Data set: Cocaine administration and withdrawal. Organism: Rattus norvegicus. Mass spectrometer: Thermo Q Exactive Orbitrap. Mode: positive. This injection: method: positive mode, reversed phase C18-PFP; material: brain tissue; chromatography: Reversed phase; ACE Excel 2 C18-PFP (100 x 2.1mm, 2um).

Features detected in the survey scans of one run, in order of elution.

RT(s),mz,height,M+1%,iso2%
338,548.4,4.3e4,-,-
338,567.2,4.3e4,-,-
338,603.7,4.1e4,-,-
338,342.1,4.0e4,-,-
338,573.3,4.0e4,-,-
338,710.6,3.8e4,-,-
338,864.5,3.7e4,-,-
338,589.6,3.7e4,-,-
338,755.4,3.5e4,-,-
338,908.7,3.4e4,-,-
338,687.6,3.3e4,-,-
338,648.6,1.3e5,-,-
338,563.2,1.0e5,45,-
338,571.3,7.0e4,40,-
338,363.2,6.4e4,-,-
338,465.1,5.0e4,42,-
338,585.3,4.8e4,47,-
338,460.3,3.8e4,-,-
338,255.1,3.7e4,-,-
338,875.7,3.5e4,-,-
338,713.6,3.3e4,-,-
339,709.1,8.5e4,-,-
339,710.0,8.2e4,-,-
339,735.3,4.2e4,-,-
339,661.3,4.1e4,-,-
339,336.4,3.7e4,-,-
339,509.5,3.4e4,-,-
339,751.3,3.2e4,-,-
339,717.3,6.6e4,-,-
339,652.5,5.3e4,67,-
339,654.0,4.3e4,66,-
339,620.4,4.0e4,-,-
339,589.3,3.3e4,-,-
340,682.9,1.2e5,-,-
340,331.2,9.1e4,-,-
340,684.1,9.1e4,35,-
340,682.2,6.0e4,-,-
340,662.6,5.3e4,-,-
340,367.3,4.3e4,-,-
340,948.7,4.2e4,-,-
